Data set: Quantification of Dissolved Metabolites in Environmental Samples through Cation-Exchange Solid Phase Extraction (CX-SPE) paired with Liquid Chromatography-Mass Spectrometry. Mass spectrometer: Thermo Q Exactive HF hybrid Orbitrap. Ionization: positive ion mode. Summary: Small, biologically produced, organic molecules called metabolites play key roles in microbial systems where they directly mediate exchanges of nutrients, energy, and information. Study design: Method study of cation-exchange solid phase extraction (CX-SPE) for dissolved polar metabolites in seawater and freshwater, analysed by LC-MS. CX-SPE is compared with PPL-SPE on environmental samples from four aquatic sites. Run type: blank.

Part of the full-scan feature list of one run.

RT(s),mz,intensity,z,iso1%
1268,187.945,2.2e4,-,-
1268,113.046,1.5e4,-,-
1268,135.102,1.4e4,-,-
1268,209.154,1.3e4,-,-
1268,432.862,1.3e4,-,-
1269,101.026,1.8e4,-,-
1269,460.823,1.7e4,-,-
1269,139.096,1.6e4,-,-
1270,179.060,5.9e4,-,-
1270,452.881,5.5e4,-,-
1270,196.967,2.0e4,-,-
1270,290.884,1.5e4,-,-
1271,268.893,2.1e4,-,-
1272,157.028,2.4e4,-,-
1272,102.034,1.6e4,-,-
1272,318.112,1.4e4,-,-
1272,446.846,1.3e4,-,-
1273,142.052,3.3e4,-,-
1273,250.892,2.8e4,-,-
1273,378.875,2.5e4,-,-
1273,393.948,1.3e4,-,-
1273,313.143,1.3e4,-,-
1274,318.900,2.9e4,-,-
1274,237.993,1.6e4,-,-
1274,328.875,1.6e4,-,-
1275,340.916,2.1e4,-,-
1275,180.003,1.9e4,-,-
1275,572.829,1.5e4,-,-
1275,167.107,1.3e4,-,-
1276,143.048,4.0e4,-,-
1276,362.898,2.6e4,-,-
1276,239.027,2.4e4,-,-
1276,202.180,1.9e4,-,-
1276,380.900,1.6e4,-,-
1276,496.871,1.6e4,-,-
1276,400.857,1.5e4,-,-
1276,202.997,1.3e4,-,-
1277,226.937,7.6e4,-,-
1277,202.922,4.0e4,-,-
1277,476.842,3.5e4,-,-
1277,358.881,1.7e4,-,-
1277,262.903,1.6e4,-,-
1277,208.939,1.4e4,-,-
1278,343.296,1.7e4,-,-
1278,223.977,1.5e4,-,-
1278,274.057,1.4e4,-,-
1278,458.847,1.4e4,-,-
1279,100.025,9.0e4,-,-
1279,203.956,1.4e4,-,-
1279,346.982,1.4e4,-,-
1280,180.044,5.6e4,-,-
1280,438.842,4.4e4,-,-
1280,378.901,3.5e4,-,-
1280,164.930,1.6e4,-,-
1280,376.849,1.5e4,-,-
1280,362.023,1.5e4,-,-
1280,528.830,1.3e4,-,-
1280,370.982,1.2e4,-,-
1281,159.061,2.2e4,-,-
1281,352.921,2.2e4,-,-
1281,380.874,1.7e4,-,-
1282,96.958,2.7e4,-,-
1282,151.035,2.7e4,-,-
1283,274.944,3.5e4,-,-
1283,118.035,1.7e4,-,-
1283,161.999,1.2e4,-,-
1285,155.990,2.0e4,-,-
1285,313.072,1.4e4,-,-
1286,182.078,8.2e4,-,-
1286,216.012,2.7e4,-,-
1286,139.988,2.0e4,-,-
1286,160.016,1.4e4,-,-
1286,226.122,1.3e4,-,-
1287,91.095,4.0e4,-,-
1287,464.843,1.3e4,-,-
1288,156.991,1.3e4,-,-
1289,166.065,8.7e4,-,-
1289,288.883,1.4e4,-,-
1290,84.012,2.0e4,-,-
1290,184.075,1.5e4,-,-
1292,143.082,9.3e4,-,-
1292,102.067,9.0e4,-,-
1292,76.076,6.9e4,-,-
1292,96.081,6.4e4,-,-
1292,164.082,4.4e4,-,-
